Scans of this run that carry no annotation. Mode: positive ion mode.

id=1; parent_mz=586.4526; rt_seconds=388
98.9356/20
127.0315/29
133.0862/20
134.0908/23
143.0810/22
143.1095/23
171.1013/21
192.1120/23
242.0997/26
243.2437/24
245.1560/19
273.2203/19
294.9623/21
318.2100/23
501.0164/22
512.9991/23
546.2831/24
569.4196/24
571.4336/20
573.3741/26
584.8506/22
586.4473/100

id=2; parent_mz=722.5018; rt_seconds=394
89.0574/26
133.0919/33
147.0797/36
175.0978/26
177.1119/27
217.1393/25
247.2100/41
259.1582/26
273.2499/34
291.2283/26
328.2674/30
332.8612/37
365.1860/25
403.2727/26
417.3134/27
459.7085/29
583.0398/31
638.2317/26
652.7065/39
679.3474/34
718.9827/33
722.4927/100

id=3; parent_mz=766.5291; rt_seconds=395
131.0670/30
137.0907/33
147.0820/29
175.1503/28
203.1782/26
206.0560/30
247.2036/30
272.9508/28
279.1669/26
299.1870/27
317.2496/30
329.2440/33
371.2051/30
430.9212/29
449.3627/30
591.3394/27
631.3094/28
633.4641/28
683.8624/37
730.3487/26
763.4843/31
766.5326/100

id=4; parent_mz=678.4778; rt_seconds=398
140.0652/23
147.1159/22
157.1032/32
175.1136/23
183.9698/28
222.1419/23
223.1475/23
247.2038/25
297.2372/23
299.2216/22
307.1969/27
330.9128/23
338.2471/23
383.1893/23
417.3175/25
480.3126/29
535.3334/25
540.3661/29
598.7787/23
661.4366/30
668.9007/26
678.4708/100

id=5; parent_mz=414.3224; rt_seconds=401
85.1017/21
91.0685/15
95.0844/15
101.0788/18
121.0639/27
133.0860/48
141.1307/22
163.0769/15
166.0939/15
203.1841/18
247.2045/20
271.1557/100
272.1599/14
272.2176/15
297.2888/15
301.1884/15
363.2968/21
371.1557/18
397.2997/50
399.2946/17
406.8217/18
414.3186/53

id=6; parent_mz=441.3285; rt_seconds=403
89.0594/100
111.0696/39
113.1323/34
133.0854/63
140.0699/36
141.0882/35
169.1953/74
173.1671/39
177.1144/36
199.1306/41
210.1181/38
257.2490/40
265.1741/49
326.7025/37
348.7214/55
349.2150/37
424.3045/39
425.3438/35
432.8208/59
433.3083/74
433.8026/35
435.2862/53

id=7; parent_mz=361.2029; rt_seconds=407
85.0640/28
89.0574/40
105.0301/35
110.1038/38
133.1005/42
163.0746/26
165.1243/35
195.1217/40
207.0505/36
241.2098/27
276.9727/38
281.2464/100
287.1857/24
299.2526/33
301.1746/20
309.2737/23
319.0513/33
325.2669/24
327.2698/37
327.2997/34
329.2984/27
359.4006/40

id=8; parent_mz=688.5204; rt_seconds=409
184.0695/25
191.0719/30
213.1097/24
261.2296/25
279.2135/25
286.1724/42
300.1920/27
321.2243/28
331.2093/33
341.2957/31
358.1766/24
383.1736/30
453.3286/26
464.3360/30
509.1252/26
541.3136/25
561.3375/30
600.0099/30
632.3940/32
672.4973/41
685.4803/24
688.5201/100

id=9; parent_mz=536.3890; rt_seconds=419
102.0645/35
124.1223/41
132.9745/37
161.1128/41
171.1015/41
177.1055/41
214.9596/36
219.1272/41
237.1241/39
259.1615/33
265.1612/33
274.0492/33
283.1974/33
340.2098/42
377.3282/35
428.2594/33
436.7725/77
439.2480/37
502.3795/35
527.8704/100
528.3762/47
536.3842/57

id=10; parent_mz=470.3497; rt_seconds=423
85.1011/52
89.0614/80
111.0821/61
131.0897/51
140.0697/57
141.1659/86
144.9345/52
166.0911/72
221.1354/61
311.2446/50
362.2133/50
362.7129/100
363.2355/58
375.2028/52
391.2746/51
391.3454/100
393.9966/49
413.2011/50
457.3326/50
461.8422/86
462.3244/55
464.3208/52

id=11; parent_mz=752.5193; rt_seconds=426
95.0495/7
134.0908/6
135.0917/8
152.1077/6
171.9840/5
178.1201/5
199.1324/7
252.9393/6
348.1906/6
381.0092/5
509.2240/7
708.3558/6
712.0059/6
725.6932/5
737.3876/5
742.4545/5
748.5648/9
749.4368/6
749.5712/15
750.5516/8
750.6929/5
752.5204/100

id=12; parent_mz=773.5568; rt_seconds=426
121.0649/69
133.0856/80
133.1028/69
159.1004/64
177.1080/74
190.1168/100
219.2123/61
237.0780/61
255.2240/70
257.1331/89
266.1882/68
344.2954/77
349.2932/77
415.2610/66
463.3385/62
508.8651/76
515.2585/84
516.2643/61
618.0833/62
627.4695/74
665.1525/73
773.5598/74

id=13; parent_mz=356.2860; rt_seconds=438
109.1006/37
153.1811/5
168.1498/56
170.1432/11
219.2153/42
220.9324/37
227.1265/32
235.1353/37
263.2675/52
274.9350/45
303.3000/48
314.3107/36
321.1710/27
322.3335/30
332.2993/41
338.3483/31
339.3521/37
352.9924/37
353.0745/22
354.3382/27
354.6751/38
356.2852/100

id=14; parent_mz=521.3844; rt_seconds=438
89.0603/41
102.0672/33
107.9802/29
133.0866/45
141.1614/31
177.1108/36
196.1310/30
199.1297/32
221.1445/54
227.1655/29
275.7367/34
285.2811/35
289.1632/31
365.1443/37
395.2253/29
406.7528/32
415.2733/29
417.2396/44
512.8691/100
513.3665/43
515.8581/29
521.3902/51

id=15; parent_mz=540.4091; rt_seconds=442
91.0780/90
144.1030/58
155.0988/76
157.1207/59
177.1146/51
177.1610/49
197.2322/59
216.9285/58
221.2303/94
267.1427/58
276.1494/56
281.2469/51
322.2550/71
343.2230/48
415.1477/56
445.2637/55
509.3498/51
516.3051/65
521.3585/55
523.4188/78
524.4037/52
540.4078/100

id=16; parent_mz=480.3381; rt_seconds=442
89.0613/90
133.0854/76
144.0809/53
188.1048/53
199.1208/52
211.1034/63
221.1372/83
232.1296/52
237.1515/55
265.1740/53
283.1733/65
285.2753/74
330.2519/56
371.2343/50
373.2115/100
421.2415/53
469.3462/53
469.8184/56
469.8701/50
471.3265/77
472.3165/54
477.3574/51

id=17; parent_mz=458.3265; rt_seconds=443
85.1044/62
89.0585/68
141.1756/64
222.1379/57
239.1457/58
271.1576/84
276.1529/80
285.2855/96
307.1657/54
313.1946/57
314.1911/67
333.1879/64
341.2042/60
343.9823/59
349.2117/62
352.2124/66
370.2792/66
371.1711/61
421.2377/63
439.3556/60
447.8433/100
458.3324/66

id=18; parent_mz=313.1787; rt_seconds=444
105.0301/34
109.0986/38
149.0632/42
161.0945/40
215.0325/33
231.1711/40
253.8889/34
269.2655/34
274.0031/29
293.1729/12
293.2103/31
293.2784/32
311.1599/79
313.1815/100

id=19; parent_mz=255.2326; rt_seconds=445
95.0837/27
97.1003/27
109.1007/25
111.0823/19
111.1181/24
121.1004/44
123.1151/22
125.0971/20
129.0918/27
149.1332/19
157.1243/27
167.1432/24
171.1415/22
181.1566/22
185.1534/22
199.1757/20
219.2114/100
220.2182/18
232.7728/19
237.2222/67
238.2290/43
255.2347/63

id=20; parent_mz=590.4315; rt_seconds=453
87.0446/10
102.0705/23
113.0599/11
124.0824/13
146.0929/11
149.0949/11
155.0978/12
177.1116/15
188.1005/20
199.1184/11
221.1416/13
222.1478/12
226.1061/12
268.1183/11
331.1986/14
349.7207/11
396.0952/16
527.6276/11
533.3464/11
554.4730/11
587.4760/28
590.4318/100

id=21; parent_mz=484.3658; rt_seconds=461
85.0970/53
87.0409/44
89.0603/59
113.1323/53
117.0887/50
133.0875/47
134.0909/44
211.2392/44
230.1475/42
232.1332/56
241.1357/47
252.1559/55
299.3179/50
361.7183/47
362.7225/56
370.7379/100
372.2326/43
373.2036/42
379.2923/51
475.8528/67
477.3415/47
478.8274/43

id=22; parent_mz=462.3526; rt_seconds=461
87.0465/42
89.0570/96
91.0514/46
102.0705/50
117.0909/77
131.0740/42
133.0853/83
164.0990/49
166.0913/82
177.1181/76
221.1365/73
243.1528/100
296.6823/46
340.7079/41
348.7225/51
349.2279/53
351.2012/54
351.3696/49
445.8260/42
453.8400/58
454.3346/74
455.3458/46

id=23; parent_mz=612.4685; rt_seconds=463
80.9474/22
85.1025/31
127.1123/23
133.0852/28
164.1116/22
167.1017/22
168.1111/28
237.1331/23
245.9910/25
296.8637/28
319.0653/25
325.7653/28
329.2550/22
370.7229/27
420.8662/29
456.2412/24
465.3282/23
470.3613/22
553.1489/23
554.6414/30
570.0944/25
612.4695/100

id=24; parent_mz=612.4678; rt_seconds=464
124.0824/26
140.0699/25
155.0964/35
215.1432/21
229.0029/26
236.1087/21
241.2067/23
293.1115/27
294.2698/18
343.0131/21
359.8605/24
399.2111/29
447.2375/17
497.1175/16
508.6994/19
555.3393/18
566.1191/22
576.3391/17
579.4214/20
601.1891/21
603.3162/21
612.4714/100

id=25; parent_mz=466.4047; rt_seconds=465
89.0574/35
113.1387/47
133.0842/38
149.0294/40
166.9456/40
183.2130/26
206.8960/41
233.9388/35
239.1513/30
252.8699/24
266.1948/31
315.2913/29
318.8240/31
330.0708/31
367.8121/43
409.1867/28
421.3613/31
449.3845/100
450.3929/43
463.7453/32
464.2977/28
464.3834/32

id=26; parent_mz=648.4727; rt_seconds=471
157.0858/6
161.0421/6
175.1373/6
177.1160/6
217.1920/7
220.9051/7
243.0472/7
261.1558/8
302.2179/6
327.1647/6
367.1946/11
373.2112/7
438.9604/7
483.7038/7
490.3150/6
634.1903/9
645.3378/8
645.4691/7
645.5199/15
646.5201/7
646.5624/7
648.4722/100

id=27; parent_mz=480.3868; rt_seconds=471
82.0692/32
87.0436/45
103.0752/30
147.0990/44
148.1062/32
169.2006/46
191.1104/40
207.1182/29
222.1597/31
235.1170/30
271.2622/32
362.3386/29
381.3018/31
406.3485/36
421.9640/38
429.3177/32
441.2959/30
462.2225/34
463.3540/37
463.4017/31
466.3818/31
480.3896/100

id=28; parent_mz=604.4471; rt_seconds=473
84.0932/10
113.0668/7
117.0952/6
186.1225/6
203.1870/8
210.1082/7
299.7377/7
362.3009/7
397.2396/6
425.3768/6
465.2664/6
517.3312/6
584.4748/9
585.3994/6
589.4032/7
592.9357/12
595.4127/7
601.4284/9
601.5019/8
601.9354/9
602.3165/9
604.4467/100

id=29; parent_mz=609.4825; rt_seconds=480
117.0931/17
123.0813/20
133.0856/25
140.0693/21
177.1135/22
207.0163/18
221.1447/17
240.0874/17
263.1613/19
279.8221/24
283.2812/17
325.2455/20
327.2290/100
328.2301/34
333.1772/16
343.2122/18
411.2686/16
463.2663/15
467.3586/17
545.3410/18
559.3759/18
595.4729/25

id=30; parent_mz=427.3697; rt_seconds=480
95.0865/36
107.0848/36
109.0984/36
110.0953/62
111.1033/39
121.0994/55
127.0878/33
147.1137/38
149.1277/69
153.1033/55
154.1042/40
178.9092/37
217.1967/40
222.9370/40
246.1847/39
256.1176/39
273.2635/46
325.3246/35
367.3344/59
368.3391/66
384.3708/46
427.3703/100

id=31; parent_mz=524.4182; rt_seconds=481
85.0641/36
89.0594/32
90.0621/40
121.0323/35
127.0766/31
177.0660/39
183.0303/44
216.9288/41
257.2406/39
283.1854/39
307.8911/31
311.1790/35
343.6693/42
381.3268/62
443.3619/32
465.2883/31
479.3884/36
497.4080/35
507.3776/35
507.4269/100
521.3460/36
522.3480/61

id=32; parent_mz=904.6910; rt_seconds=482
99.0841/11
115.1088/20
116.1163/12
127.0742/10
159.1406/10
173.1565/12
176.1385/10
213.2115/10
231.1974/16
251.1689/9
261.0788/11
269.1937/10
285.0068/9
289.1092/10
490.8524/11
534.1825/10
569.3403/10
628.4913/9
788.0169/10
817.5301/9
889.5020/10
904.6932/100

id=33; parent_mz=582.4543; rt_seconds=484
87.0446/64
101.0967/31
117.0929/31
127.1480/28
196.1280/33
246.2279/36
263.1463/32
281.2067/37
283.1837/30
285.2836/60
289.1089/34
299.2351/32
300.2917/34
312.2557/55
313.3350/40
345.2698/32
369.2208/36
395.2644/41
427.1699/41
522.3617/28
565.4520/36
582.4570/100

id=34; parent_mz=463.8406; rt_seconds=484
81.0315/47
87.0668/64
113.0646/46
115.1106/94
117.0954/46
157.1056/49
169.1566/51
173.1597/100
177.1022/45
185.1337/46
233.1772/54
237.1422/45
243.1772/57
270.2545/48
290.7268/50
359.8112/49
375.3493/57
393.9771/46
403.3283/42
407.3427/44
455.3180/85
461.3472/45

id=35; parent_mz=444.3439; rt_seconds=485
93.0713/8
95.0572/8
99.0444/7
104.0685/7
115.1073/7
117.0672/6
117.0908/12
118.0954/9
144.0719/8
149.1337/9
173.1592/9
174.1625/6
175.1353/7
196.1349/8
201.1686/9
362.2855/9
370.3134/7
414.3824/7
417.3539/7
425.3724/7
442.3248/9
444.3477/100

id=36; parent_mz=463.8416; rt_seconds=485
82.9866/46
99.1157/50
105.0911/50
109.1048/70
115.1114/97
125.0986/50
135.1172/49
173.1543/93
177.1477/49
185.1323/100
224.0838/52
231.1919/98
233.1744/49
233.2248/61
243.1742/82
272.6981/51
289.2916/55
297.2303/54
297.2856/61
298.2766/53
447.3550/48
455.8251/46

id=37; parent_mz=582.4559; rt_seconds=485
87.0520/82
133.0913/64
135.0040/63
182.1006/62
185.8865/75
201.1545/62
221.1533/64
225.0818/62
245.9878/58
262.2556/100
280.8936/59
300.2195/99
311.3641/75
338.2104/78
369.2086/59
418.3333/56
445.3517/60
448.7773/58
470.4001/74
565.4617/67
567.4394/79
568.5033/66

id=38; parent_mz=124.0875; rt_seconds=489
123.0900/37
123.9694/31
124.0403/28
124.0857/100

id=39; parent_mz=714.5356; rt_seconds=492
133.0844/40
243.2083/37
269.2457/41
284.2654/35
306.1385/38
307.1585/38
363.9902/33
384.8721/29
394.8379/29
403.1927/34
487.2998/27
496.8203/26
504.7657/30
547.3571/27
593.3330/31
617.5002/43
669.3427/32
679.4302/26
705.5227/40
711.2529/29
712.4834/32
714.5359/100

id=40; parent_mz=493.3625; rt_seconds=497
104.0787/21
115.1124/87
117.0905/40
171.0364/16
173.1539/100
174.1574/21
175.1299/18
185.1331/63
214.1529/33
215.1626/23
217.1774/15
233.1752/19
243.1863/23
244.1705/16
272.1962/38
281.2470/15
347.2862/20
372.2518/15
427.2977/16
429.2889/21
484.3478/18
488.3275/20

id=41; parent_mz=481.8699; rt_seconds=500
76.0734/53
99.0879/31
99.1196/29
101.0976/54
115.0795/31
115.1105/100
117.0714/28
117.0917/44
173.1519/52
185.1310/33
218.9201/31
225.9654/29
231.2010/28
232.2077/33
233.1736/26
249.2128/25
251.1938/32
273.2142/32
291.2166/44
353.7993/28
429.2803/26
480.3340/26

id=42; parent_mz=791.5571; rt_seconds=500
111.1177/70
133.0820/71
140.0651/71
177.1079/58
218.9268/67
227.1443/75
227.2043/55
255.2334/94
266.8858/55
349.2633/62
358.9331/70
528.6825/65
535.4507/75
628.1267/64
637.3878/61
665.5110/68
723.3972/56
723.5309/65
771.6118/63
789.5066/65
789.9814/60
791.5534/100

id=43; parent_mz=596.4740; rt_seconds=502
87.0449/20
89.0593/14
90.0639/16
113.1281/17
141.1638/16
205.1099/20
249.1409/17
278.1550/18
302.8086/14
307.1656/14
313.8070/14
327.1591/14
355.3157/19
360.0642/17
369.2203/18
441.3294/14
495.3418/17
579.4539/18
582.4977/19
589.3789/16
594.3895/19
596.4736/100

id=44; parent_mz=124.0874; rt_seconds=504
116.5708/46
124.0897/100

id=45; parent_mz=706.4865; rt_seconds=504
117.0877/15
133.0874/52
139.1538/10
146.0904/11
177.1127/23
178.1167/12
188.1105/11
227.2044/16
276.1923/14
298.1723/12
333.1911/16
399.8210/13
444.3580/11
459.2795/12
479.5329/11
694.9907/42
695.4932/30
695.9915/14
703.5095/81
704.0104/100
704.5051/52
706.4891/79

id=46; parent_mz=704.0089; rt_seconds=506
133.0865/64
144.0766/72
177.1121/76
179.1296/83
251.0804/61
254.2911/64
295.6865/80
311.2939/63
320.1349/71
356.2265/64
358.2819/73
397.2312/70
400.3237/83
417.3375/65
420.7559/88
453.2777/67
492.2799/63
568.8513/62
588.6161/64
673.4221/65
694.9867/69
704.0109/100

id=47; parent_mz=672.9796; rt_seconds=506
80.9492/58
87.0445/51
89.0600/100
102.0664/63
133.0844/78
146.9302/63
155.0987/61
187.0972/58
188.1074/52
189.1668/58
199.1015/49
210.1195/63
219.1416/55
309.2000/55
377.7990/55
427.3056/50
451.3667/56
465.8579/50
482.8294/50
661.9363/65
669.9290/59
671.4502/53

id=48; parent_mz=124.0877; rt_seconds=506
83.0627/38
107.0617/29
124.0883/100

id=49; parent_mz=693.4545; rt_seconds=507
117.0908/6
175.1267/6
211.0916/7
212.0959/6
227.1256/12
230.1444/6
249.1058/6
296.2235/6
305.1584/6
329.2491/7
359.7509/6
438.2232/6
485.3752/6
505.3463/23
637.4784/6
638.8795/7
664.8961/6
682.8492/6
686.5144/11
691.4453/9
691.4940/17
693.4565/100

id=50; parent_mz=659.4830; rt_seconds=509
89.0593/40
91.0647/42
101.0614/100
102.0725/56
143.1096/44
159.0979/41
189.1150/47
215.1694/39
310.8243/41
312.1822/41
350.2340/40
452.7492/38
453.2739/44
490.7995/42
529.2637/36
543.4158/37
621.4291/40
650.9630/44
651.4579/42
653.4180/41
653.4637/47
659.4803/69

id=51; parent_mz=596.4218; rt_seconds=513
83.0881/59
89.0590/61
117.0931/70
127.1527/56
133.0822/77
136.9769/43
168.0442/59
173.9450/55
221.1399/49
276.1463/54
286.1928/63
333.7724/43
344.1630/44
369.1440/47
450.7635/45
461.2701/51
480.2431/60
571.3514/46
585.9239/100
593.9592/53
594.4467/51
596.4252/53

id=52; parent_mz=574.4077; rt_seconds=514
89.0600/55
127.1525/55
133.0860/96
134.0884/44
175.1003/44
177.1139/81
261.1171/48
265.1671/45
338.9455/43
340.2020/48
361.7380/54
436.7697/48
532.3640/44
549.8433/50
562.9091/76
563.4102/68
563.9232/55
565.3988/100
566.3884/47
571.4251/45
572.4207/67
574.4094/68

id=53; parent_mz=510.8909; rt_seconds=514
76.0740/35
93.0253/27
101.0947/25
115.1125/69
117.0915/70
158.1064/29
173.1529/100
174.1626/47
175.1326/45
193.1438/25
214.1544/31
221.0616/31
221.1363/26
232.1269/28
233.1734/36
254.1459/33
261.1942/28
283.1770/33
358.2668/39
374.2178/26
438.8726/27
500.3435/27

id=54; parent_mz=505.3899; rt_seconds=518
89.0598/100
107.0704/35
124.0824/32
133.0862/51
146.0881/34
155.0964/48
166.0887/53
172.1118/34
177.1120/66
243.1520/44
254.1433/50
309.1931/37
341.3318/38
362.2184/45
370.7367/87
371.2298/44
372.2402/36
373.7183/36
374.2143/32
459.2951/32
496.8774/91
497.3783/45

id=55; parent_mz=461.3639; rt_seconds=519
89.0604/54
133.0874/36
144.0767/29
146.0905/25
166.0911/30
168.1086/31
175.1005/30
177.1149/49
188.1037/50
210.1169/46
243.1512/27
254.1393/26
296.1826/26
318.1986/68
319.2039/28
329.1868/51
329.6904/61
444.3425/26
452.8512/56
455.3316/100
455.8258/38
456.3339/30

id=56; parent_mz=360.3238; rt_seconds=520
90.9793/58
117.9594/100
140.0723/75
158.9651/64
163.0743/74
182.8983/57
183.0058/90
184.8998/94
190.8906/54
226.9541/58
242.1369/64
322.7977/39
323.2943/54
325.1414/49
357.7969/35

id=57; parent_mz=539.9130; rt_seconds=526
76.0775/28
81.0333/50
101.0947/44
115.0743/24
115.1102/46
116.1205/26
117.0899/47
117.1124/27
173.1527/100
173.1828/33
175.1332/73
175.1537/24
185.1365/56
231.1937/50
231.9817/26
232.1937/25
235.1383/38
243.1782/24
285.2181/27
289.2586/26
308.2466/26
308.8541/29

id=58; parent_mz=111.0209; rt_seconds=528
100.0128/100

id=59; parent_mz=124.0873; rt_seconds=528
84.0567/22
124.0866/100

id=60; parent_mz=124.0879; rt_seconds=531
107.0608/29
124.0880/100

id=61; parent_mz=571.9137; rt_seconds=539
81.0313/72
101.0609/25
115.1137/93
117.0933/26
149.1339/26
157.1199/26
173.1558/100
185.1342/93
213.8274/35
214.1586/27
231.1963/31
241.2007/27
243.1824/28
279.1143/30
331.2061/31
367.3055/32
392.8697/27
430.2838/36
515.8675/26
553.4908/42
562.8984/29
568.9304/27

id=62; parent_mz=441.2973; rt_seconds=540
90.9746/96
97.1034/74
111.1138/80
127.1326/94
141.9279/81
158.9753/72
173.1595/90
184.8917/88
201.1661/87
203.1787/78
206.8934/62
216.9171/74
246.9120/91
306.8943/68
315.1682/84
325.1920/62
353.1797/100
371.1523/74
371.7730/74
390.6939/71
397.8107/64
425.3854/71

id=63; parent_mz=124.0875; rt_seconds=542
122.9646/22
123.0903/17
124.0386/19
124.0879/100

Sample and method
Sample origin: Homo sapiens
Mass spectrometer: maXis
Sample: material: skin swab, Arm; treatment: common beauty products applied; clinical group: healthy; time: week 6.5; method: C18 positive ESI, maXis Q-TOF
Data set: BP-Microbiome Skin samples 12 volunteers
